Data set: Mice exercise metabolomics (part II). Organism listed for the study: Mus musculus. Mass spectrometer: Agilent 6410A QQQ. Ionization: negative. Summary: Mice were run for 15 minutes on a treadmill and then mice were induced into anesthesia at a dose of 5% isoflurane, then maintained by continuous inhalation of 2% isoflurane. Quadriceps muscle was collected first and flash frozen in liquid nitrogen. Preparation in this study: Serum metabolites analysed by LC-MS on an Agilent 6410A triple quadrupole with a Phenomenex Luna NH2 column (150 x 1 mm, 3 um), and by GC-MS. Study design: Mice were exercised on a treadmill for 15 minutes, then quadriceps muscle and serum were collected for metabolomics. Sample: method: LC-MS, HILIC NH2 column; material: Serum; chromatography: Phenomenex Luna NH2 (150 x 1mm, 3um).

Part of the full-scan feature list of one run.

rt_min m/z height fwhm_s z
19.14 294.996 4.4e3 11 -
19.14 194.910 2.3e3 23 -
19.14 287.917 2.2e3 44 -
19.17 116.966 2.0e3 209 -
19.19 247.047 2.8e3 59 -
19.19 487.286 2.0e3 141 -
19.20 364.891 2.2e3 5 -
19.22 208.936 1.2e4 8 -
19.27 364.896 2.0e3 4 -
19.37 175.047 1.2e4 61 -
19.50 233.927 3.4e3 58 -
19.50 330.922 1.9e3 46 -
19.55 287.916 2.0e3 70 -
19.57 208.938 1.3e4 48 -
19.57 433.298 1.9e3 103 -
19.60 194.909 2.1e3 30 -
19.62 194.939 1.9e3 22 -
19.64 209.008 1.9e3 8 -
19.75 176.048 1.8e3 5 -
19.79 136.940 3.3e3 152 -
19.79 174.959 2.4e3 73 -
19.85 210.935 5.9e3 110 -
19.94 272.888 1.9e3 143 -
19.95 172.961 2.0e4 75 -
19.97 173.961 2.7e3 75 -
20.00 174.961 2.3e3 14 -
20.00 285.103 1.9e3 20 -
20.04 258.925 5.6e3 81 -
20.14 232.928 2.0e4 109 -
20.14 286.915 1.2e4 143 -
20.15 175.045 1.1e4 10 -
20.19 234.927 3.0e3 34 -
20.24 330.922 2.0e3 53 -
20.25 207.073 7.2e3 103 -
20.27 207.074 6.9e3 12 -
20.39 287.915 2.0e3 36 -
20.42 234.924 3.2e3 12 -
20.59 364.892 2.5e3 231 -
20.60 208.937 1.2e4 48 -
20.60 154.950 1.2e4 106 -
